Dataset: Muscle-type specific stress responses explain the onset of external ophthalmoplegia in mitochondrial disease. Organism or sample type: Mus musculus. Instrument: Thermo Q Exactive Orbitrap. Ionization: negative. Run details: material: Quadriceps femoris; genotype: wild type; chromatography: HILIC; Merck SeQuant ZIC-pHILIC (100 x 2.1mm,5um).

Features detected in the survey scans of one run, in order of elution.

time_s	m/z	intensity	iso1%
482	231.124	3.9e5	-
483	222.098	8.2e5	-
485	179.056	6.5e5	-
487	205.083	4.5e5	-
488	105.020	1.1e6	-
488	182.049	1.1e6	-
488	296.074	1.0e6	-
489	60.021	4.3e5	-
489	64.001	3.0e5	-
490	103.041	2.3e5	-
490	117.020	2.2e5	-
491	233.078	6.6e6	12
491	143.046	3.6e6	-
491	59.014	2.7e6	-
491	125.036	2.6e5	-
491	416.135	2.3e5	-
492	425.105	5.6e5	-
492	59.997	4.1e5	-
492	168.034	2.9e5	-
494	246.109	2.1e5	-
496	376.119	1.1e6	-
498	59.014	2.6e6	-
498	165.041	2.7e5	-
499	143.108	2.4e5	-
501	61.012	8.5e5	-
501	85.030	2.9e5	-
501	115.077	2.3e5	-
502	168.078	6.4e5	-
502	253.093	3.5e5	-
504	297.157	3.3e5	-
504	128.036	2.8e5	-
508	212.023	3.2e5	-
508	391.571	2.9e5	-
508	91.668	1.6e5	-
509	60.998	1.5e6	-
509	227.202	3.6e5	-
510	114.056	5.9e6	6
510	60.996	3.0e6	-
510	784.153	4.6e5	-
511	151.061	2.9e6	-
512	86.025	1.6e5	-
514	135.030	2.8e6	8
514	60.981	2.4e6	-
514	60.999	1.3e6	-
514	102.056	2.1e5	-
516	166.054	1.9e6	-
516	241.094	3.4e5	-
517	289.140	8.2e5	-
517	80.917	6.5e5	-
517	78.919	5.5e5	-
517	128.035	2.4e5	-
518	101.061	4.5e5	-
519	60.980	5.8e6	-
519	586.097	3.0e6	22
519	91.022	3.9e5	-
519	163.061	2.4e5	-
521	292.544	1.5e6	-
522	60.998	1.6e6	-
522	282.084	6.4e5	-
522	59.997	4.2e5	-
522	167.013	4.1e5	-
522	311.136	2.0e5	-
524	60.980	4.0e6	-
524	211.039	3.5e5	-
524	85.030	2.7e5	-
526	237.124	2.6e5	-
527	181.029	3.1e6	-
527	287.052	4.2e5	-
529	143.108	2.8e5	-
530	62.013	4.7e5	-
530	164.039	3.7e5	-
530	161.057	3.1e5	-
530	73.030	2.9e5	-
530	339.193	2.8e5	-
532	59.014	2.7e6	-
532	99.046	7.8e5	-
532	128.072	4.1e5	-
533	222.098	2.6e6	-
533	101.025	1.4e6	-
534	220.119	1.7e6	-
534	158.119	1.4e6	-
534	346.120	1.3e6	-
536	59.014	2.5e6	-
536	196.075	3.9e5	-
538	173.082	7.5e5	-
539	149.046	3.7e5	-
539	276.067	2.3e5	-
540	197.022	1.0e6	-
540	211.001	5.6e5	-
540	117.020	2.9e5	-
541	60.981	7.7e6	-
541	135.030	3.9e6	-
541	173.093	2.2e6	-
541	60.998	1.4e6	-
541	335.050	6.9e5	-
543	245.043	1.5e6	-
543	274.070	5.8e5	-
543	75.009	4.0e5	-
543	163.061	1.9e5	-
544	61.005	7.6e6	-
544	197.808	6.9e6	-
544	195.811	5.8e6	-
544	199.805	3.1e6	-
544	162.839	1.7e6	-
544	160.842	1.2e6	-
544	60.010	1.1e6	-
544	134.895	5.2e5	-
544	85.030	4.2e5	-
544	116.036	2.2e5	-
545	227.202	2.8e5	-
546	217.030	7.4e5	-
546	246.057	2.4e5	-
547	191.020	2.4e6	-
547	215.033	2.3e6	-
547	129.020	1.5e6	-
547	274.051	5.7e5	-
547	419.091	3.7e5	-
547	173.009	3.2e5	-
547	232.094	2.8e5	-
547	143.108	2.6e5	-
547	125.001	2.5e5	-
547	237.124	2.4e5	-
548	272.054	1.6e6	-
548	139.985	1.1e6	-
548	383.115	6.7e5	-
548	203.092	5.6e5	-
548	147.030	4.9e5	-
548	102.056	3.8e5	-
550	165.041	1.7e6	-
550	201.077	5.9e5	-
550	145.014	2.3e5	-
551	236.078	1.3e6	-
551	226.997	8.7e5	-
551	191.067	8.7e5	-
551	179.056	7.7e5	-
551	241.060	4.8e5	-
552	208.986	4.1e5	-
553	60.981	5.6e6	-
554	205.083	3.6e5	-
559	60.980	4.9e6	-
562	239.099	7.2e5	-
562	248.968	3.8e5	-
564	141.551	7.3e5	-
564	222.089	6.4e5	-
564	129.056	4.8e5	-
565	141.049	4.1e6	-
565	166.099	7.7e5	-
565	365.124	5.6e5	-
565	59.780	4.6e5	-
566	195.125	1.4e6	-
566	91.029	4.0e5	-
566	265.094	3.1e5	-
567	240.112	3.6e6	-
567	168.078	3.3e6	-
567	239.215	9.5e5	-
567	290.088	5.1e5	-
567	719.362	4.7e5	-
567	239.095	4.4e5	-
568	125.001	1.3e6	-
568	91.022	4.1e5	-
568	103.041	2.6e5	-
569	421.194	1.1e6	-
571	308.099	7.0e5	-
572	397.159	1.2e6	-
572	74.025	2.9e5	-
572	102.056	2.7e5	-
573	181.072	2.8e6	-
573	157.037	2.2e6	-
573	274.177	9.1e5	-
574	237.125	3.2e5	-
575	211.001	7.4e5	-
576	300.130	7.2e5	-
577	129.020	1.0e6	-
577	195.051	9.5e5	-
577	72.009	5.3e5	-
579	147.030	4.5e5	-
579	103.015	3.7e5	-
580	166.054	8.7e5	-
580	203.092	3.9e5	-
580	210.089	3.8e5	-
581	191.020	1.8e6	-
581	298.115	4.4e5	-
581	131.035	2.9e5	-
582	165.041	1.4e6	-
583	60.980	5.2e6	-
583	159.066	8.9e5	-
583	135.030	3.9e5	-
584	60.981	7.1e6	-
586	60.989	1.4e6	-
586	171.007	7.5e5	-
587	96.970	3.5e5	-
588	79.957	2.1e6	-
588	318.096	1.4e6	-
588	381.111	8.9e5	-
588	75.009	3.7e5	-
588	115.040	3.0e5	-
588	85.030	2.8e5	-
589	124.002	2.6e6	-
589	123.970	1.2e6	-
590	60.010	8.9e5	-
590	119.035	4.0e5	-
591	114.056	3.6e5	-
593	813.091	5.3e5	-
593	55.452	4.7e5	-
593	252.021	3.9e5	-
594	624.069	7.3e6	14
594	374.037	3.4e6	-
594	811.592	1.3e6	-
594	795.071	7.7e5	-
594	111.948	7.1e5	-
594	249.127	3.7e5	-
595	749.086	4.4e6	29
595	543.041	4.4e6	19
595	668.058	3.5e6	18
595	793.075	2.2e6	-
595	812.591	1.6e6	-
595	123.999	9.2e5	-
595	123.994	7.5e5	-
595	376.033	4.5e5	-
595	128.008	3.3e5	-
596	88.041	6.3e6	-
596	151.983	1.4e6	-
596	250.020	1.1e6	-
596	55.451	2.9e5	-
597	79.957	7.0e6	-
597	125.007	6.5e6	-
597	125.963	3.3e6	-
597	93.973	3.3e6	-
597	418.027	2.1e6	-
597	293.012	1.5e6	-
597	130.051	7.1e5	-
597	420.023	4.2e5	-
598	83.495	4.8e6	-
598	125.005	2.9e6	-
598	755.140	2.8e6	-
598	249.009	7.4e5	-
598	81.953	4.3e5	-
598	83.997	2.6e5	-
600	505.106	8.2e6	18
600	630.123	5.9e6	20
600	124.011	3.5e6	-
600	124.044	3.0e6	-
600	123.000	1.1e6	-
600	346.056	6.5e5	-
600	757.137	6.4e5	-
600	683.667	4.8e5	-
600	80.965	4.2e5	-
600	204.034	3.1e5	-
601	126.012	6.1e6	-
601	761.195	2.0e6	-
601	165.019	9.7e5	-
601	763.192	6.8e5	-
601	89.047	4.2e5	-
602	112.052	2.3e6	-
602	150.990	1.1e6	-
603	636.178	5.7e6	19
603	304.071	2.7e6	-
603	380.092	2.2e6	-
603	89.038	5.1e5	-
603	56.798	4.0e5	-
604	255.077	7.7e6	8
604	642.233	1.8e6	-
604	767.250	1.6e6	38
604	130.067	8.9e5	-
604	88.063	8.0e5	-
604	130.102	6.6e5	-
605	60.980	7.5e6	-
605	648.288	2.6e6	29
605	773.305	2.2e6	34
605	123.972	1.3e6	-
607	517.216	3.1e6	19
607	779.359	2.7e6	28
607	262.129	3.2e5	-
608	392.202	7.1e6	12
608	523.270	2.2e6	20
608	654.342	1.9e6	36
608	131.059	1.4e6	-
608	785.414	7.0e5	-
608	129.056	4.7e5	-
609	60.981	5.2e6	-
609	300.040	8.7e5	-
611	310.126	3.6e6	15
611	276.132	1.4e6	-
611	174.017	1.4e6	-
611	71.014	9.3e5	-
611	143.035	1.9e5	-
612	407.202	1.2e6	-
612	568.217	1.2e6	-
612	119.035	6.8e5	-
612	270.077	5.4e5	-
612	85.030	3.2e5	-
613	431.092	3.8e6	15
613	127.051	1.8e6	-
613	179.056	1.5e6	-
613	131.035	2.4e5	-
615	325.126	9.0e5	-
615	101.025	8.8e5	-
615	272.089	5.9e5	-
615	113.025	5.8e5	-
615	146.059	5.2e5	-
615	108.013	3.6e5	-
616	152.535	3.4e6	17
616	59.014	3.0e6	-
616	613.163	1.2e6	-
616	157.123	4.8e5	-
616	346.056	3.4e5	-
617	131.046	4.7e6	-
617	135.030	2.7e5	-
618	131.001	1.2e6	-
618	263.009	1.0e6	-
618	113.036	3.8e5	-
619	145.051	7.4e5	-
619	255.110	6.3e5	-
619	231.062	5.2e5	-
620	324.094	6.3e5	-
620	188.057	3.5e5	-
620	165.041	2.5e5	-
623	195.051	1.3e6	-
623	161.046	8.3e5	-
623	256.236	4.0e5	-
624	286.060	4.4e5	-
624	239.115	4.1e5	-
624	103.041	3.0e5	-
625	350.114	1.2e6	-
625	78.959	8.3e5	-
625	244.059	3.6e5	-
626	61.005	4.1e6	-
626	110.986	1.4e6	-
626	110.072	3.1e5	-
627	225.010	5.2e5	-
629	128.035	1.9e6	-
629	181.110	1.5e6	-
629	60.998	1.4e6	-
629	372.153	8.4e5	-
629	440.156	6.2e5	-
629	337.092	5.6e5	-
630	154.062	1.9e6	-
630	61.012	7.9e5	-
630	60.943	3.9e5	-
630	75.009	3.4e5	-
630	101.061	3.1e5	-
630	56.276	2.6e5	-
631	226.097	2.7e6	-
631	102.057	4.4e5	-
632	214.049	2.3e6	-
632	59.985	3.8e5	-
636	175.061	6.3e5	-
636	59.997	3.3e5	-
636	113.055	2.1e5	-
637	61.006	5.6e6	-
638	104.036	6.3e6	-
638	60.981	5.7e6	-
638	80.965	4.5e5	-
638	72.009	3.7e5	-
638	247.094	3.6e5	-
640	60.980	5.2e6	-
640	74.025	4.4e6	-
640	130.051	7.4e5	-
641	85.030	3.1e5	-
643	61.988	1.2e6	-
643	145.014	3.0e5	-
644	115.004	2.5e5	-
645	191.020	2.8e6	9
645	131.035	1.9e6	-
645	129.020	1.3e6	-
645	474.147	1.2e6	-
645	87.009	8.6e5	-
645	162.049	3.8e5	-
646	487.100	1.8e6	-
646	533.135	4.5e5	-
647	209.030	1.1e6	-
647	60.010	1.1e6	-
647	143.035	6.1e5	-
647	216.099	6.0e5	-
647	91.029	4.4e5	-
647	191.056	3.9e5	-
647	165.041	3.7e5	-
648	423.091	6.9e5	-
648	166.054	4.6e5	-
648	75.009	4.1e5	-
650	174.089	7.0e6	8
650	74.025	4.6e6	-
650	131.083	2.9e6	-
650	71.014	4.0e5	-
650	62.013	3.6e5	-
651	80.975	5.3e6	-
651	171.007	1.5e6	-
651	224.024	5.3e5	-
652	61.006	6.5e6	-
652	121.030	1.1e6	-
652	78.959	4.5e5	-
652	103.015	4.3e5	-
652	101.061	4.0e5	-
652	357.104	3.6e5	-
653	161.046	5.4e6	-
654	337.056	9.3e5	-
654	101.025	7.9e5	-
655	323.029	4.3e6	15
655	60.998	2.1e6	-
655	166.029	2.1e6	-
